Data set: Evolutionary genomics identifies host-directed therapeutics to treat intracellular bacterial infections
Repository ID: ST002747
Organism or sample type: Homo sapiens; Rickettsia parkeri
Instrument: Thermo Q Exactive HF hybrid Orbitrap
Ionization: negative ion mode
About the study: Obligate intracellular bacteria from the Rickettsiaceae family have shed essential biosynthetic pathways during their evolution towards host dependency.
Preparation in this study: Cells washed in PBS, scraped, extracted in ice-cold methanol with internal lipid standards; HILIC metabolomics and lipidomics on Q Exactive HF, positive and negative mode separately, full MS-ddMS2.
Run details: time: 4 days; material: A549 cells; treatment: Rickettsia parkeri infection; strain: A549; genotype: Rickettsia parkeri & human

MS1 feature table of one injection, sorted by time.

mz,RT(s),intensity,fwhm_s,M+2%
150.0420,389,8.8e5,5,-
197.0567,389,3.3e5,5,-
607.2895,389,3.0e5,2,-
232.9312,389,2.0e5,19,-
510.2846,389,9.9e4,3,-
595.2895,389,1.1e6,3,-
330.9694,389,1.3e5,5,-
164.8360,390,1.2e6,4,12
187.8609,390,5.8e5,3,-
255.8222,390,4.6e5,3,-
257.8192,390,4.6e5,3,-
189.8580,390,3.7e5,3,-
158.8466,390,2.4e5,3,-
299.0318,390,1.9e5,5,-
625.3366,390,1.5e5,2,-
259.8161,390,1.5e5,3,-
197.8079,390,1.1e5,3,-
195.8108,390,9.5e4,3,-
496.2686,390,1.1e6,2,5
315.8334,390,1.0e5,7,-
61.9882,391,1.1e6,4,-
593.2738,391,6.3e5,3,-
90.9870,391,2.2e5,4,-
599.5899,391,9.7e4,3,-
66.5921,392,3.9e5,2,-
66.5933,392,2.5e5,3,-
667.3086,392,1.9e5,3,-
149.8302,392,1.5e5,2,-
66.7036,392,1.2e5,2,-
149.8341,392,1.1e5,3,-
699.2454,392,1.1e5,3,-
302.1509,392,9.6e4,3,-
285.0004,392,2.1e5,15,-
292.1515,392,9.7e4,2,-
299.0162,392,1.1e5,14,-
144.0301,393,1.3e5,5,-
569.2736,393,7.4e5,3,-
165.0224,393,2.0e5,11,-
585.3054,393,1.1e5,2,-
583.3256,393,9.7e4,2,-
61.9883,394,1.0e6,3,-
263.1402,394,1.1e6,2,-
261.1278,395,2.9e5,4,-
299.1168,395,1.6e5,3,35
90.9871,396,1.8e5,1,-
180.8996,396,1.7e5,5,-
274.1773,396,1.0e5,2,-
132.8678,396,8.7e5,14,-
134.8651,396,6.5e5,13,-
187.8609,396,4.5e5,1,-
170.8707,396,3.0e5,2,-
136.8630,396,2.5e5,14,-
189.8580,396,2.3e5,1,-
315.8333,396,1.5e5,6,-
172.8678,396,1.5e5,2,-
126.8809,396,1.4e5,2,-
317.8302,396,9.9e4,5,-
297.8691,397,6.5e5,2,-
299.8661,397,5.8e5,2,-
209.8337,397,5.0e5,2,-
179.8403,397,4.5e5,2,-
327.1350,397,4.3e5,3,-
181.8375,397,3.6e5,1,-
261.8923,397,3.5e5,2,-
154.9281,397,2.8e5,2,-
215.8684,397,2.2e5,2,-
301.8629,397,2.1e5,2,-
125.8729,397,1.9e5,2,-
264.1492,397,1.8e5,3,-
263.8893,397,1.7e5,2,-
203.7989,397,1.7e5,5,-
173.0042,397,1.7e5,5,-
217.8655,397,1.4e5,2,-
203.8441,397,1.3e5,2,-
161.8498,397,1.2e5,3,-
163.8468,397,1.2e5,2,-
193.8155,398,1.2e6,3,-
265.1325,398,7.3e5,3,30
161.8423,398,7.0e5,5,-
166.8328,398,5.6e5,6,-
198.8083,398,5.5e5,4,-
196.8113,398,4.8e5,3,-
363.1118,398,4.3e5,2,21
256.8219,398,3.8e5,5,-
258.8189,398,3.5e5,5,-
219.8452,398,3.1e5,5,-
221.9028,398,3.0e5,3,-
311.1184,398,2.3e5,2,-
261.8131,398,2.1e5,4,-
267.0809,398,1.8e5,4,-
150.8865,398,1.7e5,2,-
152.8835,398,1.5e5,2,-
108.9019,398,1.1e5,3,-
189.0338,398,9.8e4,2,-
127.8701,398,9.5e4,2,-
293.1507,398,5.0e5,2,-
329.1275,398,3.0e5,2,-
159.8452,398,1.6e5,2,-
400.1645,398,1.5e5,3,-
191.0195,398,1.5e5,3,-
260.8159,398,1.0e5,5,-
540.2946,398,9.8e4,2,-
164.8748,398,9.8e4,5,-
172.8423,398,5.6e5,7,-
134.9433,398,5.5e5,3,-
253.8267,398,3.9e5,5,-
78.9590,398,3.7e5,4,-
176.8366,398,1.4e5,8,-
219.0445,398,1.4e5,3,-
184.9855,398,9.8e4,4,-
208.9345,399,4.8e5,3,-
174.8394,399,4.7e5,7,-
210.9314,399,2.1e5,3,-
221.8423,399,1.5e5,5,-
174.9468,399,3.8e5,4,-
160.8809,400,2.6e5,3,-
91.0201,400,1.9e5,6,-
197.8604,400,1.3e5,3,-
115.9206,401,6.7e5,2,-
90.9871,402,1.7e5,2,-
151.8740,403,3.0e5,9,-
162.8793,403,1.2e5,3,-
96.9696,403,1.2e6,6,-
156.8656,403,4.1e5,8,-
249.0550,403,3.2e5,3,-
213.8797,403,2.5e5,7,-
285.0316,403,2.0e5,2,-
160.8033,403,1.7e5,3,-
265.8508,403,1.2e5,6,-
157.8626,404,5.9e5,9,-
154.8687,404,5.9e5,10,-
150.8894,404,2.4e5,9,-
194.9058,404,2.2e5,8,-
355.9843,404,1.4e5,7,-
108.9197,404,1.1e5,4,-
145.9235,404,1.4e5,9,-
163.8973,404,1.3e5,10,-
144.9233,405,1.2e6,9,-
130.9289,405,9.4e4,9,-
134.9250,405,9.3e4,3,-
663.2925,405,2.9e5,3,-
116.9208,405,2.7e5,9,-
101.9337,406,1.6e5,9,-
135.8947,407,1.1e6,9,-
99.9258,407,4.1e5,10,-
117.9286,407,1.5e5,10,-
354.9857,407,1.4e5,9,-
330.4814,407,1.3e5,5,-
113.9262,407,1.1e5,8,-
168.8361,407,1.3e6,2,-
116.9285,407,1.2e6,9,-
140.9757,407,8.2e5,11,-
142.9728,407,7.3e5,10,-
195.9760,407,6.6e5,9,-
87.9726,407,6.1e5,10,-
132.9001,407,4.7e5,9,-
193.9789,407,4.6e5,10,-
174.8288,407,4.4e5,2,-
137.8917,407,3.8e5,8,-
108.9018,407,3.0e5,1,-
301.9826,407,2.4e5,8,-
133.9235,407,2.2e5,9,-
248.9793,407,2.2e5,6,-
123.9491,407,2.0e5,11,-
125.9462,407,1.9e5,10,-
303.9796,407,1.8e5,5,-
328.4842,407,1.7e5,4,-
176.8259,407,1.4e5,2,-
106.9227,407,1.1e5,10,-
250.9764,407,1.0e5,5,-
299.9854,407,1.0e5,8,-
409.9858,408,1.4e5,3,-
464.9862,408,9.9e4,5,44
70.9461,408,1.2e6,9,-
72.9431,408,8.0e5,9,-
89.9696,408,4.2e5,10,-
113.0073,408,1.3e5,8,-
197.9731,408,3.2e5,9,-
144.9698,408,2.7e5,10,-
74.9402,408,1.8e5,8,-
356.9829,408,1.7e5,8,-
329.4828,408,1.7e5,7,-
246.9822,408,1.6e5,7,-
462.9895,408,1.5e5,7,-
138.8899,409,9.6e4,10,-
216.9054,411,3.4e5,7,-
80.9881,411,3.4e5,7,-
214.9083,411,2.1e5,7,-
322.9119,411,1.2e5,3,-
80.9720,411,1.2e5,5,-
80.9780,411,1.1e5,5,-
377.9120,411,9.9e4,6,-
110.8770,411,9.9e5,5,-
163.9022,411,2.1e5,7,-
161.9051,411,1.7e5,7,-
218.9024,411,1.6e5,7,-
324.9091,411,1.1e5,8,-
343.8412,412,1.1e5,5,-
130.9575,413,1.7e5,5,-
345.8382,413,1.3e5,5,-
334.6941,413,1.1e6,3,-
114.8940,413,7.9e5,5,-
144.8785,413,6.2e5,6,-
146.8756,413,5.4e5,7,-
237.8348,413,5.1e5,5,-
188.8263,413,4.5e5,4,-
408.6269,413,3.2e5,3,-
239.8320,413,2.8e5,5,-
482.5593,413,1.7e5,3,-
404.6322,413,1.7e5,4,-
290.8381,413,1.5e5,4,-
484.5566,413,1.4e5,3,-
480.5619,413,1.4e5,4,-
264.7564,413,1.2e5,3,-
188.9152,413,1.1e5,2,-
292.8353,413,1.0e5,5,-
332.6968,413,1.2e6,3,-
330.6997,413,7.2e5,3,-
262.7587,413,5.1e5,4,-
336.6915,413,4.9e5,3,-
235.8377,413,3.8e5,5,-
406.6294,413,3.5e5,3,-
148.8727,413,3.1e5,3,-
80.9614,413,3.0e5,2,-
410.6240,413,1.9e5,3,-
122.9258,413,1.5e5,5,-
164.8394,413,1.3e5,3,-
108.8976,414,5.2e5,5,-
338.6885,414,1.7e5,2,-
398.8414,414,1.0e5,5,-
108.8795,415,4.3e5,2,-
269.9086,415,1.2e5,9,-
108.9196,415,1.2e5,9,-
248.9794,416,1.0e5,3,-
356.9828,416,9.2e4,3,-
80.9619,416,3.5e5,8,-
303.9795,416,1.3e5,3,-
288.7784,417,5.6e5,13,-
81.9782,417,2.1e5,6,-
83.9752,417,9.2e4,4,-
157.8626,418,1.1e6,2,-
154.8687,418,9.8e5,2,-
156.8656,418,7.2e5,2,-
151.8740,418,5.0e5,2,-
213.8797,418,2.1e5,2,-
290.7755,418,1.8e5,8,-
194.8136,418,1.4e5,2,-
163.8394,418,1.2e6,3,-
161.8423,418,1.1e6,4,-
117.0192,418,9.5e5,12,-
191.8163,418,7.1e5,3,-
136.8629,418,4.2e5,4,-
175.8395,418,2.7e5,2,-
173.8425,418,2.6e5,3,-
134.9433,418,2.2e5,2,-
144.0665,418,1.8e5,16,-
82.9861,418,1.7e5,7,-
82.9584,418,1.5e5,7,-
137.0243,418,1.4e5,11,-
165.8942,418,1.2e5,4,-
68.9957,419,7.6e5,7,-
176.8364,419,7.0e5,3,-
132.9462,419,6.8e5,2,-
163.8973,419,3.8e5,8,-
158.0822,419,3.7e5,8,-
119.9074,419,1.2e5,4,-
82.9791,419,9.8e4,9,-
203.7989,419,1.0e6,5,-
260.7613,419,6.1e5,4,-
119.0540,419,5.0e5,16,-
168.8319,419,4.6e5,2,-
184.0073,419,4.4e5,11,-
183.0822,419,3.7e5,9,-
88.0040,419,3.1e5,8,-
159.8451,419,2.8e5,2,-
221.9028,419,2.8e5,19,-
130.0509,419,2.6e5,5,-
131.0349,419,2.1e5,8,-
105.0192,419,2.1e5,8,-
262.7587,419,1.9e5,4,-
182.8712,419,1.6e5,9,-
201.8537,419,1.6e5,5,-
220.8532,419,1.6e5,2,-
232.8536,419,1.3e5,3,-
213.8714,419,1.2e5,6,-
334.6941,419,8.0e5,4,-
256.7670,419,6.2e5,5,-
330.6997,419,6.0e5,4,-
406.6294,419,5.0e5,4,-
482.5593,419,4.3e5,3,-
336.6914,419,4.1e5,3,-
480.5621,419,3.3e5,3,-
102.0196,419,3.1e5,7,-
484.5569,419,2.9e5,4,-
130.9575,419,2.4e5,5,-
178.0509,419,2.3e5,6,-
211.8740,419,2.2e5,4,-
259.8237,419,1.9e5,3,-
144.9916,419,1.8e5,7,-
201.7491,419,1.6e5,4,-
157.8553,419,1.2e5,4,-
338.6889,419,1.1e5,3,-
332.6968,420,1.0e6,4,-
258.7642,420,7.7e5,6,-
408.6266,420,5.2e5,4,-
410.6238,420,2.8e5,4,-
556.4919,420,2.5e5,3,-
558.4894,420,2.2e5,3,-
404.6322,420,2.0e5,4,-
223.9001,420,1.6e5,5,-
554.4948,420,1.6e5,4,-
412.6215,420,1.1e5,3,-
486.5537,420,1.7e5,2,-
116.0352,421,6.0e5,27,-
315.8332,421,2.0e5,4,-
317.8305,421,1.7e5,3,-
145.0505,421,1.5e5,13,-
129.0192,421,1.1e5,9,-
133.0666,421,1.6e5,8,-
84.0091,421,1.5e5,9,-
256.8219,422,9.9e5,7,-
128.0352,422,6.8e5,20,-
195.7638,422,5.2e5,3,-
267.8479,422,3.4e5,4,-
255.9000,422,1.8e5,3,-
285.8141,422,1.7e5,7,-
64.4552,422,1.6e5,7,-
298.8070,422,1.4e5,14,-
243.0622,422,1.1e5,2,-
384.6375,422,1.1e5,6,-
90.0277,422,1.0e5,15,-
138.0195,422,9.9e4,9,-
225.8972,422,9.7e4,2,-
265.8508,422,4.3e5,4,-
260.8159,422,3.5e5,7,-
212.0750,422,2.8e5,23,-
91.0191,422,1.7e5,10,-
316.7229,422,1.2e5,8,-
112.9992,423,1.5e5,12,-
223.8394,423,9.2e4,6,-
258.8188,424,1.0e6,7,-
253.8268,424,9.0e5,7,-
87.0087,424,8.9e5,30,-
261.8130,424,6.9e5,7,-
221.8423,424,5.2e5,6,-
132.0124,424,3.8e5,4,-
90.9877,424,2.2e5,10,-
80.9616,424,1.7e5,2,-
195.7974,424,1.7e5,6,-
63.9560,424,1.6e5,7,-
121.0294,424,1.3e5,10,-
386.6351,424,1.3e5,5,-
220.8531,424,1.3e5,3,-
63.9569,424,1.2e5,7,-
80.9888,424,1.1e5,3,-
241.8242,424,1.1e5,6,-
64.4562,424,1.1e5,8,-
192.0666,424,9.6e4,8,-
160.8342,424,1.5e5,2,-
207.7820,424,1.1e5,5,-
201.7509,425,1.1e5,8,-
144.9234,425,1.0e5,8,-
161.8497,426,4.6e5,6,-
163.8467,426,4.0e5,7,-
183.8344,426,3.4e5,8,-
187.0378,426,3.1e5,4,-
206.8400,426,1.6e5,8,-
117.9285,426,1.3e5,14,-
189.0348,426,1.2e5,4,-
181.8374,426,1.2e6,7,-
179.8403,426,1.1e6,7,-
125.8730,426,7.5e5,8,-
203.8442,426,5.5e5,7,-
127.8701,426,3.8e5,7,-
211.8308,426,3.4e5,6,-
199.8735,426,2.0e5,4,-
151.0611,426,1.6e5,4,-
432.5825,426,1.3e5,3,-
159.8600,426,1.2e5,6,-
434.5797,426,1.0e5,3,-
199.7910,426,1.0e5,3,-
92.9280,426,4.6e5,23,-
208.8369,426,2.0e5,2,-
129.0557,426,1.8e5,20,-
122.8941,426,1.5e5,7,-
165.8438,426,1.4e5,5,-
201.8555,426,9.6e4,7,-
195.7583,427,5.9e5,2,-
199.7505,427,3.2e5,2,-
94.9251,427,3.1e5,14,-
177.8448,427,1.3e5,9,-
172.8993,427,9.4e4,7,-
170.9022,427,2.5e5,7,-
439.6843,428,1.2e5,2,-
239.8271,428,1.1e5,7,-
90.9884,428,1.9e5,4,-
201.8706,428,1.2e5,4,-
215.8684,428,1.1e6,9,-
297.8690,428,9.8e5,11,-
299.8660,428,8.8e5,11,39
